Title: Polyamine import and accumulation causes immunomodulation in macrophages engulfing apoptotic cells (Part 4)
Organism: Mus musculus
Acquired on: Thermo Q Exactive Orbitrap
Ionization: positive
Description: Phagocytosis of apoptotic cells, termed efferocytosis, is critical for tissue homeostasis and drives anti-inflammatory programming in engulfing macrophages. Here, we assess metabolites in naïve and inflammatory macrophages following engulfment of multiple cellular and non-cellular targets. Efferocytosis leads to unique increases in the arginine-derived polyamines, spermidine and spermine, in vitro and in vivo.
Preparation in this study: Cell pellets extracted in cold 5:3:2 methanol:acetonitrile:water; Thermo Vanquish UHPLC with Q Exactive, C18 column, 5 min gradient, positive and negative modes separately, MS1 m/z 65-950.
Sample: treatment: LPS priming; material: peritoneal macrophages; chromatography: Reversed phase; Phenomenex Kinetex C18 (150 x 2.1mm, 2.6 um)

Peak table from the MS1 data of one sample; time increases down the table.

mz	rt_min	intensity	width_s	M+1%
150.128	0.67	3.8e5	2	-
332.797	0.67	3.7e5	4	-
166.934	0.67	3.5e5	4	-
210.935	0.67	2.9e5	5	-
472.693	0.67	2.8e5	3	-
498.734	0.67	2.8e5	3	-
578.675	0.67	2.5e5	3	-
512.681	0.67	2.5e5	3	-
574.681	0.67	2.4e5	2	-
392.753	0.67	2.3e5	3	-
416.779	0.67	2.3e5	4	-
450.711	0.67	2.3e5	3	-
578.722	0.67	2.3e5	3	-
480.745	0.67	2.1e5	3	-
482.742	0.67	2.0e5	3	-
520.716	0.67	2.0e5	3	-
460.713	0.67	1.9e5	3	-
422.786	0.67	1.8e5	3	-
638.678	0.67	1.7e5	3	-
476.734	0.67	1.7e5	3	-
474.690	0.67	1.6e5	3	-
560.883	0.67	1.6e5	3	-
358.773	0.67	1.6e5	3	-
416.731	0.67	1.6e5	3	-
576.630	0.67	1.6e5	3	-
402.754	0.67	1.5e5	2	-
394.750	0.67	1.5e5	3	-
418.776	0.67	1.5e5	3	-
396.794	0.67	1.5e5	3	-
534.693	0.67	1.5e5	3	-
530.652	0.67	1.5e5	2	-
109.076	0.67	1.5e5	3	-
330.893	0.67	1.5e5	2	-
636.633	0.67	1.4e5	2	-
452.708	0.67	1.3e5	3	-
424.783	0.67	1.3e5	3	-
494.692	0.67	1.3e5	3	-
474.737	0.67	1.2e5	3	-
532.696	0.67	1.2e5	2	-
512.711	0.67	1.1e5	3	-
542.745	0.67	1.1e5	2	-
592.651	0.67	1.1e5	3	-
300.815	0.67	9.9e4	3	-
322.862	0.68	1.4e6	4	-
378.823	0.68	9.3e5	4	-
344.843	0.68	8.9e5	4	-
436.782	0.68	8.0e5	4	-
274.838	0.68	8.0e5	4	-
438.779	0.68	7.3e5	4	-
380.820	0.68	6.8e5	4	-
432.740	0.68	5.8e5	3	-
498.782	0.68	4.8e5	4	-
516.722	0.68	4.5e5	3	-
288.859	0.68	4.3e5	3	-
358.820	0.68	4.2e5	4	-
300.862	0.68	4.1e5	4	-
334.794	0.68	3.2e5	3	-
520.764	0.68	3.2e5	3	-
440.775	0.68	2.8e5	3	-
580.719	0.68	2.7e5	3	-
80.050	0.68	2.3e5	4	-
360.817	0.68	2.2e5	3	-
364.828	0.68	2.0e5	3	-
522.761	0.68	1.9e5	4	-
390.756	0.68	1.9e5	3	-
420.820	0.68	1.9e5	4	-
640.722	0.68	1.7e5	3	-
492.695	0.68	1.5e5	2	-
642.719	0.68	1.2e5	3	-
206.820	0.68	1.0e5	3	-
145.097	0.68	9.2e4	14	-
278.880	0.69	1.5e6	4	-
183.974	0.69	1.4e6	4	-
116.995	0.69	9.3e5	6	-
86.061	0.69	8.3e5	13	-
336.838	0.69	6.2e5	4	-
440.823	0.69	6.2e5	4	-
462.805	0.69	5.3e5	4	-
244.896	0.69	4.8e5	4	-
500.778	0.69	3.3e5	3	-
556.740	0.69	2.7e5	3	-
306.870	0.69	2.5e5	4	-
558.738	0.69	2.4e5	3	-
122.060	0.69	1.7e5	75	-
462.758	0.69	1.5e5	3	-
452.756	0.69	1.4e5	3	-
266.877	0.69	1.2e5	4	-
404.846	0.69	1.4e6	4	-
124.938	0.69	1.2e6	5	-
502.823	0.69	7.4e5	4	-
128.143	0.69	5.4e5	3	-
398.839	0.69	4.5e5	4	-
144.952	0.69	4.0e5	5	-
261.130	0.69	3.4e5	3	-
524.805	0.69	2.3e5	3	-
210.127	0.69	2.3e5	75	-
160.920	0.69	1.9e5	4	-
394.798	0.69	1.9e5	3	-
456.797	0.69	1.8e5	3	-
464.802	0.69	1.7e5	3	-
187.126	0.69	1.5e5	14	-
518.797	0.69	1.3e5	3	-
478.779	0.69	1.2e5	2	-
290.802	0.69	1.1e5	3	-
618.740	0.69	1.1e5	3	-
157.084	0.69	1.0e5	2	-
742.740	0.69	9.7e4	2	-
560.782	0.70	3.2e5	4	-
199.180	0.70	2.2e5	77	-
582.763	0.70	1.7e5	3	-
268.820	0.70	1.6e5	4	-
96.045	0.70	1.2e5	10	-
110.060	0.70	1.2e5	18	-
264.910	0.70	2.1e5	4	-
173.916	0.70	1.2e5	13	-
622.782	0.71	2.8e5	3	-
442.820	0.71	1.7e5	4	-
80.974	0.71	9.9e4	5	-
231.874	0.71	9.4e4	2	-
100.076	0.71	1.5e6	10	-
360.883	0.71	1.4e6	4	-
480.842	0.71	7.0e5	3	-
84.058	0.71	3.4e5	7	-
600.800	0.71	2.9e5	3	-
142.953	0.71	2.6e5	5	-
256.898	0.71	2.4e5	5	-
578.819	0.71	2.0e5	3	-
562.928	0.71	1.5e5	5	-
376.857	0.71	1.3e5	3	-
179.063	0.71	1.1e5	9	-
352.802	0.71	9.3e4	3	-
242.929	0.71	8.6e4	2	-
141.008	0.71	8.2e4	4	-
161.992	0.71	7.5e4	3	-
518.964	0.71	7.2e4	2	-
164.008	0.71	6.5e4	2	-
171.149	0.72	1.2e6	77	-
338.901	0.72	9.1e5	3	-
458.859	0.72	4.6e5	3	-
251.888	0.72	3.2e5	9	-
420.987	0.72	2.6e5	5	-
284.163	0.72	1.9e5	2	-
540.946	0.72	1.5e5	4	-
245.944	0.72	1.4e5	7	-
330.820	0.72	1.3e5	4	-
214.942	0.72	1.1e5	3	-
240.109	0.72	1.1e5	4	-
167.043	0.72	1.1e5	5	-
175.913	0.72	1.0e5	3	-
253.885	0.72	1.0e5	4	-
297.916	0.72	2.1e5	6	-
392.820	0.72	1.2e5	2	-
121.053	0.72	1.1e5	2	-
237.913	0.72	8.9e4	2	-
152.071	0.72	6.0e4	7	-
212.043	0.72	5.9e4	4	-
258.109	0.73	2.8e5	3	-
313.888	0.73	2.6e5	7	-
218.942	0.73	2.0e5	3	-
142.015	0.73	1.6e5	5	-
225.015	0.73	7.4e4	3	-
414.896	0.73	5.9e4	3	-
104.046	0.73	4.8e4	3	-
196.961	0.73	6.7e5	4	-
147.076	0.73	1.8e5	4	-
330.072	0.73	1.5e5	2	-
411.865	0.73	1.1e5	3	-
215.979	0.73	9.9e4	17	-
136.062	0.73	9.1e4	27	-
279.047	0.73	8.5e4	3	-
468.815	0.73	5.9e4	3	-
436.341	0.73	4.7e4	4	-
97.065	0.73	4.7e4	15	-
308.090	0.74	6.1e5	2	-
268.103	0.74	3.8e5	1	-
315.079	0.74	2.8e5	3	-
370.838	0.74	1.1e5	5	-
85.048	0.74	8.9e4	10	-
192.032	0.74	5.5e4	6	-
139.050	0.75	3.4e5	2	-
332.932	0.75	3.0e5	6	-
121.040	0.75	2.7e5	2	-
140.006	0.75	1.0e5	3	-
354.866	0.75	9.7e4	6	-
414.176	0.75	9.5e4	2	-
235.092	0.75	9.4e4	2	-
146.027	0.75	8.4e4	3	-
111.067	0.75	8.0e4	13	-
126.077	0.75	7.3e4	15	-
112.062	0.75	6.9e4	8	-
217.154	0.75	6.3e4	5	-
160.060	0.75	6.2e4	3	-
154.086	0.75	5.1e4	9	-
69.071	0.75	4.6e4	5	-
383.825	0.75	4.5e4	4	-
144.982	0.75	5.7e5	5	-
198.097	0.75	4.1e5	3	-
112.076	0.75	2.3e5	72	-
348.856	0.75	1.8e5	3	-
373.910	0.75	1.7e5	4	-
148.042	0.75	1.7e5	2	-
272.929	0.75	1.4e5	8	-
172.152	0.75	1.2e5	13	-
316.994	0.75	1.2e5	4	-
136.021	0.75	1.2e5	82	-
430.861	0.75	1.1e5	4	-
389.882	0.75	1.1e5	4	-
260.010	0.75	1.1e5	7	-
264.989	0.75	1.0e5	11	-
332.884	0.75	9.7e4	6	-
414.970	0.75	9.0e4	3	-
180.086	0.75	8.8e4	3	-
446.833	0.75	8.7e4	3	-
219.987	0.75	8.5e4	10	-
265.022	0.75	6.3e4	3	-
293.906	0.75	5.9e4	6	-
226.128	0.75	5.8e4	3	-
269.925	0.75	5.0e4	3	-
102.055	0.76	8.2e5	77	-
291.906	0.76	5.6e5	6	-
275.934	0.76	4.6e5	7	-
213.983	0.76	3.4e5	24	-
118.050	0.76	2.8e5	79	-
146.980	0.76	2.5e5	5	-
316.960	0.76	2.5e5	5	-
100.051	0.76	1.6e5	73	-
143.070	0.76	1.3e5	68	-
75.045	0.76	1.2e5	8	-
126.055	0.76	1.1e5	66	-
199.169	0.76	8.6e4	62	-
185.153	0.76	7.2e4	60	-
452.842	0.76	7.1e4	6	-
240.101	0.76	5.4e4	3	-
170.081	0.76	5.1e4	8	-
101.096	0.76	4.9e4	4	-
234.907	0.76	4.2e4	2	-
350.895	0.76	4.2e4	1	-
113.071	0.76	1.5e6	67	5
103.051	0.76	1.2e6	78	3
132.066	0.76	5.4e5	65	-
70.066	0.76	5.2e5	73	-
143.081	0.76	5.0e5	76	-
270.933	0.76	4.4e5	7	-
128.071	0.76	4.3e5	72	-
107.071	0.76	4.2e5	75	-
136.076	0.76	3.9e5	78	-
160.097	0.76	3.8e5	77	-
98.072	0.76	3.0e5	73	-
72.045	0.76	2.9e5	65	-
146.081	0.76	2.7e5	77	-
116.011	0.76	2.3e5	7	-
144.102	0.76	1.3e5	70	-
293.944	0.76	1.0e5	5	-
236.994	0.76	8.8e4	13	-
203.139	0.76	7.7e4	11	-
117.074	0.76	6.7e4	58	-
183.138	0.76	6.0e4	59	-
241.216	0.76	5.7e4	58	-
197.153	0.76	5.3e4	4	-
136.931	0.76	5.1e4	7	-
203.006	0.76	5.1e4	5	-
114.055	0.77	4.9e5	74	-
111.092	0.77	3.4e5	9	-
231.903	0.77	2.3e5	11	-
236.956	0.77	2.2e5	12	-
98.061	0.77	2.1e5	66	-
200.007	0.77	1.2e5	8	-
147.031	0.77	9.1e4	15	-
274.900	0.77	4.6e4	4	-
110.522	0.77	1.7e5	3	-
99.014	0.77	7.0e4	2	-
227.911	0.77	5.1e4	6	-
186.185	0.77	4.0e4	4	-
198.010	0.78	3.6e5	7	-
235.916	0.78	2.0e5	12	-
211.983	0.78	6.0e4	9	-
222.977	0.78	4.4e4	4	-
117.102	0.79	3.2e5	7	-
203.974	0.79	1.7e5	10	-
73.085	0.79	1.2e5	12	-
147.984	0.79	7.8e4	6	-
176.991	0.79	7.3e4	14	-
196.909	0.79	6.8e4	9	-
226.959	0.79	5.9e4	5	-
304.929	0.79	5.8e4	5	-
189.010	0.79	5.5e4	5	-
137.096	0.79	4.1e4	4	-
229.906	0.80	8.0e5	10	-
234.956	0.80	6.5e5	14	11
170.009	0.80	4.3e5	9	-
168.960	0.80	2.8e5	11	-
158.981	0.80	2.5e5	12	-
115.958	0.80	2.2e5	12	-
169.006	0.80	2.1e5	8	-
349.053	0.80	1.4e5	6	-
209.983	0.80	1.2e5	7	-
238.952	0.80	1.0e5	12	-
130.018	0.80	9.6e4	7	-
247.979	0.80	8.6e4	6	-
228.898	0.80	7.4e4	13	-
132.984	0.80	6.8e4	12	-
242.929	0.80	5.8e4	4	-
214.987	0.80	4.8e4	9	-
186.118	0.80	4.4e4	3	-
186.112	0.80	4.1e4	6	-
210.009	0.80	1.3e5	9	-
99.014	0.80	1.3e5	1	-
106.087	0.80	1.2e5	5	-
112.007	0.80	5.0e4	5	-
241.973	0.80	5.0e4	11	-
225.955	0.80	5.0e4	5	-
185.979	0.80	3.8e4	4	-
205.003	0.81	8.9e4	7	-
110.522	0.81	2.4e5	2	-
120.066	0.81	1.3e5	5	-
164.070	0.81	5.5e4	38	-
211.131	0.81	4.4e4	5	-
75.056	0.82	1.3e6	65	-
156.984	0.82	8.5e5	12	-
130.086	0.82	5.3e5	77	-
131.118	0.82	3.7e5	50	-
104.071	0.82	3.0e5	26	-
115.087	0.82	2.5e5	54	-
223.963	0.82	2.3e5	12	26
158.012	0.82	2.1e5	9	-
174.994	0.82	2.0e5	18	-
204.123	0.82	1.7e5	3	-
170.957	0.82	1.7e5	11	-
87.056	0.82	1.6e5	55	-
99.014	0.82	1.5e5	2	-
119.082	0.82	1.4e5	7	-
184.933	0.82	1.4e5	12	-
168.982	0.82	1.3e5	9	-
198.906	0.82	8.1e4	7	-
163.956	0.82	8.0e4	10	-
134.039	0.82	7.8e4	8	-
205.971	0.82	6.0e4	10	-
106.520	0.82	6.0e4	7	-
209.987	0.82	5.7e4	7	-
151.979	0.82	5.3e4	16	-
186.971	0.82	5.2e4	9	-
178.086	0.82	4.5e4	5	-
308.090	0.82	5.8e5	3	10
159.113	0.82	5.4e5	54	9
127.979	0.82	4.1e5	8	-
177.957	0.82	3.4e5	13	-
145.990	0.82	3.0e5	7	-
224.948	0.82	1.7e5	10	-
173.985	0.82	1.3e5	7	-
252.943	0.82	9.7e4	13	-
186.930	0.82	9.3e4	9	-
99.092	0.82	7.4e4	10	-
283.262	0.82	7.1e4	61	-
173.979	0.82	7.1e4	8	-
330.072	0.82	6.7e4	2	-
111.044	0.82	5.8e4	35	-
160.977	0.82	5.3e4	9	-
126.989	0.82	3.8e4	2	-
137.046	0.83	3.8e5	3	-
182.029	0.83	3.0e5	9	-
105.520	0.83	1.9e5	8	-
106.539	0.83	1.6e5	7	-
255.231	0.83	9.8e4	63	-
116.986	0.83	6.3e4	7	-
307.082	0.83	5.6e4	2	-
113.035	0.83	5.5e4	28	-
141.102	0.83	4.6e4	9	-
104.046	0.84	4.1e4	8	-
86.026	0.84	1.4e5	4	-
95.032	0.84	1.3e5	6	-
215.016	0.84	8.9e4	4	-
148.043	0.84	7.0e4	2	-
344.856	0.84	5.7e4	6	-
142.991	0.85	6.3e4	11	-
210.060	0.85	5.9e4	2	-
166.053	0.85	4.5e4	2	-
193.930	0.85	2.4e5	13	-
170.981	0.85	1.3e5	12	-
121.040	0.85	1.1e5	2	-
175.942	0.85	7.0e4	22	-
126.989	0.85	5.9e4	4	-
130.098	0.85	5.5e4	5	-
134.081	0.85	5.3e4	5	-
128.082	0.85	4.2e4	4	-
187.107	0.85	4.1e4	10	-
214.003	0.86	5.4e5	13	-
195.968	0.86	5.3e5	12	-
97.534	0.86	3.9e5	7	-
133.968	0.86	2.1e5	13	-
140.996	0.86	1.7e5	13	-
211.940	0.86	1.7e5	15	-
174.957	0.86	1.6e5	26	-
127.075	0.86	1.6e5	76	-
86.026	0.86	1.5e5	2	-
155.993	0.86	1.4e5	6	-
139.050	0.86	1.4e5	4	-
186.008	0.86	9.0e4	11	-
186.993	0.86	8.5e4	9	-
81.071	0.86	7.4e4	61	-
139.123	0.86	7.1e4	49	-
